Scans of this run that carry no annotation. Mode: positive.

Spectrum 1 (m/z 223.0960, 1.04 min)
- vs (50-100%): 205.1364,176.9598
- s (20-50%): 206.9592
- m (5-20%): 208.9658,205.9097,195.0694,187.1205,181.7992,178.9314,163.0643,160.9840,153.0356,123.0675,98.0747
- w (0-5%): 167.1128,165.1074,149.0336,139.0579

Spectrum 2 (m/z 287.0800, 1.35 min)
- vs (50-100%): 177.0053
- m (5-20%): 287.0774,270.1594,269.1737,242.8101
- w (0-5%): 257.3099,245.0488,241.8326,224.9547,214.1093

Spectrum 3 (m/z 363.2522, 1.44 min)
- vs (50-100%): 247.0591
- s (20-50%): 344.9487,265.1042,99.1214
- m (5-20%): 148.9557
- w (0-5%): 345.9713,327.2671,319.9381,317.7869

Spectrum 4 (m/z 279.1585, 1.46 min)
- vs (50-100%): 205.0007
- s (20-50%): 261.1431,148.9900
- m (5-20%): 167.0140
- w (0-5%): 251.3032,221.1484,197.2441,169.0686,165.1244

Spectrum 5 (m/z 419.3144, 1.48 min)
- vs (50-100%): 275.0129,127.0484
- s (20-50%): 293.0794
- m (5-20%): 401.3783,373.9740,167.0363,149.0380,85.0507
- w (0-5%): 402.2170,375.9309,374.9420,358.8601,336.8819,334.9203,289.1732

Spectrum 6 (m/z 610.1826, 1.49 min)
- vs (50-100%): 355.0690
- s (20-50%): 299.0613,285.0089,221.0839
- m (5-20%): 418.9925,415.0341,400.9833,281.0506,239.0938,149.0446
- w (0-5%): 344.9776,268.9779,266.9960,167.0546

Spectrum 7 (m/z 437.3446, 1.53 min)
- vs (50-100%): 392.2822
- s (20-50%): 324.9108,322.8677
- m (5-20%): 419.7589,418.9349,391.3137,374.2625,352.8567,212.9483
- w (0-5%): 401.1652,393.6540,326.9062,323.9762,272.0506,263.2519,239.2857,210.8578

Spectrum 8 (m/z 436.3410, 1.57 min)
- vs (50-100%): 98.9841
- s (20-50%): 212.9463,210.9496
- m (5-20%): 324.9112,211.9547,128.9534
- w (0-5%): 433.7071,403.1349,356.3695,297.0559,196.7763,154.9279

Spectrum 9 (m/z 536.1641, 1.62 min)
- vs (50-100%): 299.0608,281.0502,149.0444
- s (20-50%): 415.0352,344.9756
- m (5-20%): 359.0280,341.0167,239.0945,225.0429,223.0630,221.0835,167.0550
- w (0-5%): 488.1280,326.9665,128.9531

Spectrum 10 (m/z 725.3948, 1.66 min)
- vs (50-100%): 351.2897
- s (20-50%): 708.4039,707.7185,681.6224,339.9739
- m (5-20%): 717.3829,716.6512,712.9480,706.8678,680.5299,663.8862,639.9158,639.1597,627.3119,581.6906,540.4360,362.2897,269.2169

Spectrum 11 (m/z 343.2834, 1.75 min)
- vs (50-100%): 231.1306
- s (20-50%): 325.0639,243.1113,119.0577
- m (5-20%): 326.3041,308.1863,298.8637,298.1591,296.9575,284.9874,258.9337,240.1840,225.1427,164.9480,163.1190,113.1488,101.1055
- w (0-5%): 301.8316

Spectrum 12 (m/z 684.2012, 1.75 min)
- vs (50-100%): 359.0280,341.0169
- s (20-50%): 429.0887,355.0696,285.0092,225.0429,221.0845,149.0447
- m (5-20%): 475.0035,400.9849,299.0608,281.0497,239.0949,223.0635,167.0551,106.8676
- w (0-5%): 261.7530,196.0118

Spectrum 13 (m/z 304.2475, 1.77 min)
- vs (50-100%): 164.9201
- s (20-50%): 218.8635,128.9526
- m (5-20%): 278.8246,219.9089
- w (0-5%): 100.9414

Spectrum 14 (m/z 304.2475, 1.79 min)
- vs (50-100%): 287.0778,285.9993,258.7620
- s (20-50%): 278.7953,259.9792,218.8609,216.9706,164.8644,162.8564,128.9194
- m (5-20%): 288.0082,263.0275,262.0894,245.8869,230.9831,220.2241,137.1381,113.0013

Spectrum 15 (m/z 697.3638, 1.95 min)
- vs (50-100%): 680.3381,323.3636
- s (20-50%): 679.4457,652.9196,611.5007,339.9922
- m (5-20%): 678.5513,639.7002,634.1785,620.8987,612.8827,612.1484,609.2263,599.5735,531.7912,520.7923,512.5132,435.2013

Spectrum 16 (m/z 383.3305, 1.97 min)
- vs (50-100%): 365.2527
- s (20-50%): 338.7370
- m (5-20%): 366.1550,338.0974,337.3475,320.3813,309.2083,298.6956,297.7411,270.9927,259.2515,247.2379,225.1976
- w (0-5%): 324.8940,284.9954,163.1520,157.1144,145.0345

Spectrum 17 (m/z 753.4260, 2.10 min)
- vs (50-100%): 736.3242,734.8903,379.4059
- s (20-50%): 731.9514,709.4816,708.6292,690.6758,667.7742,655.3926
- m (5-20%): 717.3527,668.9572,666.7183,564.6119,525.3633,494.0258,361.6636,339.9125,221.1490

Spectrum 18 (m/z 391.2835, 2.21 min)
- vs (50-100%): 279.1115,148.9668
- s (20-50%): 261.0777,166.9807,113.0664

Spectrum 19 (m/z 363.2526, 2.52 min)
- vs (50-100%): 247.0047
- s (20-50%): 99.0495
- m (5-20%): 345.8363,344.8373,318.7904,265.0349,149.0332
- w (0-5%): 302.9916,300.8886,273.8766,244.8862

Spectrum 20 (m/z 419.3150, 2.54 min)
- vs (50-100%): 293.2310,275.0586,127.0427
- m (5-20%): 401.2348,374.1644,148.9767,70.9946
- w (0-5%): 402.1927,375.0168,361.1315,358.8599,358.1741,356.2693,334.8728,320.8357,265.3231

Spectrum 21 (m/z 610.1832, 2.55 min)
- vs (50-100%): 355.0693
- s (20-50%): 299.0612,285.0093,221.0842
- m (5-20%): 418.9963,415.0352,400.9853,344.9754,281.0503,239.0944,149.0445
- w (0-5%): 489.0466,266.9961,167.0560

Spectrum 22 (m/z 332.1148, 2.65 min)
- vs (50-100%): 290.2472
- s (20-50%): 248.2003
- w (0-5%): 291.9091,288.2323,251.9778,215.2723,208.8737,157.1904,117.8458

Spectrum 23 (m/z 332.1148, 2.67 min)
- vs (50-100%): 189.0499
- s (20-50%): 287.1118
- m (5-20%): 290.3022
- w (0-5%): 315.1817,314.0785,286.1967,269.1525,253.9560,248.1579,171.0653

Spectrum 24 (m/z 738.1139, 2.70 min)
- vs (50-100%): 595.0766
- m (5-20%): 720.4371,702.7206,693.4187,594.4268,452.0477
- w (0-5%): 703.4955,692.6647,674.1135,664.6146,659.9668,640.6252,639.9088,631.9684,592.9192,405.3595,350.1925,253.1448

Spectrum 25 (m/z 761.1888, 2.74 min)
- vs (50-100%): 184.0150
- s (20-50%): 743.4344,618.0569
- m (5-20%): 744.4032,716.1813,699.3881,689.0475,680.5568,679.4128,674.6469,607.5936,606.6718,506.0948,505.1922,504.3206,432.1432,355.1302,280.9950

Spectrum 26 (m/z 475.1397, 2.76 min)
- vs (50-100%): 466.2356,456.8983,430.1822,429.2798
- s (20-50%): 458.0426,417.1774,412.1792,411.2376,377.0809,332.1106,260.0857
- m (5-20%): 467.4444,443.2419,370.2177,350.0990,343.1976,338.2714,299.9970

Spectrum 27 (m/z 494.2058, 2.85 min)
- vs (50-100%): 393.0850
- s (20-50%): 449.1458
- m (5-20%): 337.0222
- w (0-5%): 340.0951,336.7622,307.1854,267.8505,234.1973,225.8260,189.8210,184.0726,115.0756

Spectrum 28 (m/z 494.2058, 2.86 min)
- vs (50-100%): 449.1040
- s (20-50%): 476.2910
- m (5-20%): 486.0422,477.2327
- w (0-5%): 475.4216,462.3148,458.3510,449.9861,431.2769,421.3282,413.1396,403.1370,363.1864,353.0667

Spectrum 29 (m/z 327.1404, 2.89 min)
- vs (50-100%): 251.0071
- s (20-50%): 309.2202,268.9657,132.9603
- m (5-20%): 310.1451,295.2605,283.2206,282.0500,271.0834,267.0761,239.1241,221.1195,177.1291,175.0085,89.0894
- w (0-5%): 299.1693,265.0910,253.1264

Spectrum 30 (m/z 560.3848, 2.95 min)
- vs (50-100%): 543.3159,515.3118
- s (20-50%): 542.3394,497.2524,292.0132,290.9821
- m (5-20%): 551.9038,538.0389,528.2407,525.2605,514.5486,479.2642,435.1659,407.2422
- w (0-5%): 455.0621,437.3134,349.0947,235.1315

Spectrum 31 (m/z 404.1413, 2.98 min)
- vs (50-100%): 385.9684
- s (20-50%): 359.1426
- m (5-20%): 387.2996,372.2630,368.3160,367.3294,363.2679,360.1332,347.9763,343.2233,341.2119,337.8956,329.9867,282.1903,281.1152,263.0679,260.0274,123.0515

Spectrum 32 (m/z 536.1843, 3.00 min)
- vs (50-100%): 299.0610,281.0504,149.0446
- s (20-50%): 344.9756
- m (5-20%): 415.0355,359.0276,341.0183,326.9651,225.0421,223.0626,221.0836,167.0549
- w (0-5%): 520.9566,514.1743,355.0623,331.0569,239.0945,147.0658

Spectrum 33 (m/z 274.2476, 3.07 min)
- vs (50-100%): 201.1946
- s (20-50%): 257.2021,256.2644,229.1699,220.1895,74.0897
- m (5-20%): 258.0318,246.0360,244.9886,228.1815,168.1674,164.1619
- w (0-5%): 196.2441

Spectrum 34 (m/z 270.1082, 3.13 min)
- vs (50-100%): 136.0615
- s (20-50%): 137.0649
- m (5-20%): 270.1091,138.0674,138.0625

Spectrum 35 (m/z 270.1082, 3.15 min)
- vs (50-100%): 137.0775,135.9676
- s (20-50%): 137.9958
- w (0-5%): 253.2135,252.1116

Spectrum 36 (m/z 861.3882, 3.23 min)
- vs (50-100%): 843.5875
- s (20-50%): 852.3719,833.7701,829.0834,801.3571,763.5175,676.6450,675.3816
- m (5-20%): 839.0099,837.1226,825.7628,817.2747,700.4603,666.5078,648.7183,546.3937,336.2836,273.2161

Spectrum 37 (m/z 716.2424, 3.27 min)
- vs (50-100%): 268.0562
- s (20-50%): 699.5353
- m (5-20%): 708.0133,698.3951
- w (0-5%): 697.3917,689.9568,684.5005,682.1173,671.3990,670.5469,664.2070,653.7524,652.4685,597.6660,584.3488,575.5327,270.1537,269.1437

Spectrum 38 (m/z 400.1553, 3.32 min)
- vs (50-100%): 400.1571,355.2220
- s (20-50%): 382.2799,368.3138,275.1385,268.0248
- m (5-20%): 381.2379,370.0598,353.3958,337.3249,335.2801,325.0601,299.2805,269.2048,264.1235,260.1177,194.1474,155.9458

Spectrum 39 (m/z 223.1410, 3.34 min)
- vs (50-100%): 205.2087
- m (5-20%): 207.0456,179.1300,177.1311,156.8118,133.0874,131.1260
- w (0-5%): 99.0020

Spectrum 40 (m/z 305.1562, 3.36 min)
- vs (50-100%): 288.0818,286.9736
- s (20-50%): 245.0524,223.0459
- m (5-20%): 273.0983,259.2623,241.0224,239.1129,231.2110,230.0639,174.0345
- w (0-5%): 290.9463,275.0733,257.0626,247.0848,234.1312,135.0992,116.8846

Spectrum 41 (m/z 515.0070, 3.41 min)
- vs (50-100%): 268.9978,186.9948
- s (20-50%): 104.9921
- w (0-5%): 202.9685,120.9657

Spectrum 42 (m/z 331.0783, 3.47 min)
- vs (50-100%): 252.9403
- s (20-50%): 313.2579,287.1605,270.9952,254.9602
- m (5-20%): 303.3428,299.1594,286.0647,267.1305,257.0212,241.1626,234.9060,233.0807,191.0357,183.0020,176.9607
- w (0-5%): 248.9602,125.0726

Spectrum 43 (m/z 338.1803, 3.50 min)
- vs (50-100%): 293.1093,275.0778
- s (20-50%): 321.2159,320.1787
- m (5-20%): 306.0321,303.3750,233.0263
- w (0-5%): 280.0638,274.2762,257.3249,226.1668,212.1699,207.1339,197.0144,167.0816,163.0679

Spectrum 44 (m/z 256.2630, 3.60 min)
- vs (50-100%): 238.1534
- s (20-50%): 239.1890,220.1772
- m (5-20%): 213.0339,212.0732,210.0022,201.0609,195.0902,193.1577,182.1564,162.0634,159.1643,153.0891,140.0820,123.0867,115.0840,88.0881
- w (0-5%): 164.1187

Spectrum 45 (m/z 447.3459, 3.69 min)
- vs (50-100%): 289.1679
- s (20-50%): 431.1551,429.0462,307.1878,141.1111
- m (5-20%): 430.2582,148.8661
- w (0-5%): 437.6917,384.4429,349.9390,345.8195,313.9521,167.0342

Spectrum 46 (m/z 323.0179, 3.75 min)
- vs (50-100%): 305.1469,210.9575
- s (20-50%): 291.0742,280.1172,212.9823
- m (5-20%): 281.0555,278.1755,277.1384,267.1871,264.9245,240.9648,224.9444,208.9982,207.1504,205.1751,193.0984,191.0677,137.0356

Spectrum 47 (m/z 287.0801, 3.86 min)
- vs (50-100%): 176.9965
- s (20-50%): 269.1043
- m (5-20%): 269.7980,259.1615,255.3191,241.1718,227.0593,224.9486,213.2163
- w (0-5%): 257.1428,251.0868,245.1871,243.0739,229.1597,223.0671,216.0135,205.1202,171.1040

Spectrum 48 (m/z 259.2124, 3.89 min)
- vs (50-100%): 250.8160,182.7901,173.9916,159.9237,142.9268,126.9241,105.8501

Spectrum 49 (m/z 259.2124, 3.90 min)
- vs (50-100%): 241.1724
- s (20-50%): 227.2676,201.2333,185.0287
- m (5-20%): 245.1068,226.2623,210.2343,202.1116,177.9497,147.0228,136.1527,117.0807,97.0997

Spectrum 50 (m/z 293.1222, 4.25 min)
- vs (50-100%): 275.1006,193.1465,136.9570
- s (20-50%): 276.1683,202.1100
- m (5-20%): 258.2486,257.2751,237.0899,235.0218,233.0817,219.2099,181.1838,162.1307,145.0578,123.0953
- w (0-5%): 239.1020,229.2591,107.1467

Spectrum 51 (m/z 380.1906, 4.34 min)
- vs (50-100%): 362.1523
- s (20-50%): 363.1681,335.0397,317.2482
- m (5-20%): 348.1454,345.3512,344.2625,336.1274,298.2105,275.1629,261.1855,195.0913,179.1029
- w (0-5%): 316.0006,277.2602,276.0326,260.2279,248.1756

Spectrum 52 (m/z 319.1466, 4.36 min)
- vs (50-100%): 301.2491
- m (5-20%): 283.2155,275.2130,273.1624,265.2690,221.1074,205.1880,203.0795
- w (0-5%): 287.1024,261.1193,259.2131,255.1916,245.2271,243.2306,233.1625,231.1820,213.1105,135.0328

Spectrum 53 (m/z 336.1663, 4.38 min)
- vs (50-100%): 249.0450
- s (20-50%): 291.0954
- m (5-20%): 336.1645,318.1201,273.1066,223.0200,204.0278
- w (0-5%): 319.0889

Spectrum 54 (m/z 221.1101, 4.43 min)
- vs (50-100%): 203.1046
- s (20-50%): 171.1697
- m (5-20%): 193.1239,185.1875,179.1423,176.9499,175.1754,163.0226,159.1297,147.1831,141.1288,133.0916,125.0898,120.1123,90.0557
- w (0-5%): 157.0599,151.1928,121.0866

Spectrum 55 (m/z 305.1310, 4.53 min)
- vs (50-100%): 287.1492
- s (20-50%): 288.1245,273.3077,269.1414,259.1099,245.0971
- m (5-20%): 270.1309,261.0197,260.1506,257.0882,235.2704,233.0912,231.2234,221.1381,209.1163,188.9712,147.1752,123.0790

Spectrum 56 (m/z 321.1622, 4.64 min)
- vs (50-100%): 303.0701
- m (5-20%): 304.0204,293.1450,289.1788,285.2858,279.2859,277.2349,275.1154,261.1051,249.1287,225.1813,223.1469,210.8943,208.8857
- w (0-5%): 244.0879,227.2248,193.0661,99.0224

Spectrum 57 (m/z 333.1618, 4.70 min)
- vs (50-100%): 315.2214,221.1314
- s (20-50%): 297.2022
- m (5-20%): 291.2728,288.1435,273.2926,270.0588,256.1883,255.0410,250.1827,247.9847,230.1971,205.0691
- w (0-5%): 316.2769,298.2408,259.0022,206.0402,137.0099

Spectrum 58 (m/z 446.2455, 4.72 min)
- vs (50-100%): 430.1026,428.1435,401.1447
- s (20-50%): 429.1505,383.1400,221.0909
- m (5-20%): 419.0361,414.3427,402.1325,390.2109,387.9801,386.0798,365.2709,361.1484,347.2589,343.2312,306.9806,222.1253

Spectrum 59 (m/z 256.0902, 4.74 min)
- vs (50-100%): 238.0451
- s (20-50%): 224.9604,210.9148
- m (5-20%): 239.1111,237.0890,224.0389,220.1045,207.0178
- w (0-5%): 213.0872,197.0425,184.1837,179.0208

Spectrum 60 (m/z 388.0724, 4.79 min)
- vs (50-100%): 388.0731
- s (20-50%): 138.1271
- w (0-5%): 370.2072,353.6734,352.2443,335.1819,273.8611,190.9561,174.1039,155.9948,150.0766,137.0457,106.8677,99.9827

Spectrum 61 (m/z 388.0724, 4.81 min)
- vs (50-100%): 370.0295,343.1877
- s (20-50%): 371.2032,330.0599,325.0485
- m (5-20%): 378.4160,356.1858,352.3412,344.1596,324.0034,307.1570,305.1908,303.1051,276.2072,221.0787,201.1559,196.0938,193.0690

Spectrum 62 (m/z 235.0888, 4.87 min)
- vs (50-100%): 217.1320,189.1176
- m (5-20%): 218.1061,208.0333,207.0148,199.0552,193.0948,191.1352,187.1633,179.0888,177.0919,175.1646,151.1332,149.0950,135.1028
- w (0-5%): 203.2129,133.0653,129.1093

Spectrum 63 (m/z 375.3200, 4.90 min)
- vs (50-100%): 234.0871,233.0835,128.9532
- s (20-50%): 292.0883,270.2427,257.1320,235.0804,221.1105,217.1005,216.0964,172.1326,155.1059
- m (5-20%): 357.2015,206.0523,205.0611,171.1487,151.0755,144.9267

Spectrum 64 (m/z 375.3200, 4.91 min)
- vs (50-100%): 312.2097,294.1959,172.0536
- s (20-50%): 357.1822
- m (5-20%): 358.1606,330.2035,292.1273,212.0587
- w (0-5%): 339.2290,276.2221,270.1735,257.1030,256.0070,234.9823,217.1190,216.0138

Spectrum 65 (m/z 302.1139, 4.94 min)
- vs (50-100%): 285.0743,231.0602,175.1095,127.8892,102.0916,94.0995

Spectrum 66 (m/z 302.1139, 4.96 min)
- vs (50-100%): 284.1726
- s (20-50%): 285.2335,267.2301,257.1519,244.1730,230.1008
- m (5-20%): 266.2736,260.1665,243.0535,242.1122,239.2010,231.0282,226.0978,224.1266,221.0634,189.2220,170.1476,150.9377

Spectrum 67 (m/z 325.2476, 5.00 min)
- vs (50-100%): 308.2384,290.1333
- s (20-50%): 307.1594,272.1469
- m (5-20%): 291.1335,273.1319,255.1595
- w (0-5%): 293.2048,289.3611,262.1161,247.1770,237.1279

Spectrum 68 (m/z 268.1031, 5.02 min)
- vs (50-100%): 135.9758
- m (5-20%): 251.1923,250.1822
- w (0-5%): 236.1799,223.1858

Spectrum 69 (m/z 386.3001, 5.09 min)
- vs (50-100%): 368.2224,341.1883,323.2063
- s (20-50%): 369.2016,350.2278,328.2408
- m (5-20%): 354.1627,343.0385,342.2817,327.3953,325.8743,322.0338,310.2925,300.7973,273.1629,256.1964,139.1313,97.0570

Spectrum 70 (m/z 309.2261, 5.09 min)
- vs (50-100%): 291.1254
- m (5-20%): 292.1993,273.1147,233.0837,226.0624
- w (0-5%): 292.1098,274.0989,255.1486,247.0985,206.0731,170.1175,140.0259,137.0458,128.9535

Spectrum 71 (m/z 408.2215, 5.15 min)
- vs (50-100%): 390.1642,363.1509
- s (20-50%): 391.2441,345.1393
- m (5-20%): 376.2498,373.1039,350.0618,327.0698,323.0052,278.2140,251.0709,249.0623,122.8926
- w (0-5%): 362.1534,334.2204,329.2833,113.0179,99.0156

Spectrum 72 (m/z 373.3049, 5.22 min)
- vs (50-100%): 328.2376
- s (20-50%): 356.2340,355.1805,310.3156,290.1566
- m (5-20%): 357.1459,341.1921,337.1755,329.2159,327.3701,315.3382,295.2006,292.2030,287.9122,241.1675,187.0863,151.0800
- w (0-5%): 198.9926

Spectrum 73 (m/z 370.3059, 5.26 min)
- vs (50-100%): 353.1891,352.1939,325.1057
- s (20-50%): 370.3063,335.2178,328.0368,324.1030,311.3588,307.1425
- m (5-20%): 361.7550,338.2181,317.3372,312.2173,289.1840,284.8625,254.0826,239.0274,229.2824

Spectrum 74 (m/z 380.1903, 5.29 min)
- vs (50-100%): 275.0611
- s (20-50%): 362.1842,335.1881,317.0718
- m (5-20%): 363.2115,361.2199,348.2530,334.1998,295.1082,271.0800,226.1982
- w (0-5%): 307.1816,282.3322,251.0983,225.2022,207.1372,199.0841,159.0754

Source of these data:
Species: Mus musculus
Instrument: LTQ Orbitrap Velos
Material: brain cortex
Method: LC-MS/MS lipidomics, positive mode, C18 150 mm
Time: 1 days
Extract: MPLEx chloroform/methanol, lipid phase
Treatment: mock (PBS)
Strain: C57BL/6J
Dataset: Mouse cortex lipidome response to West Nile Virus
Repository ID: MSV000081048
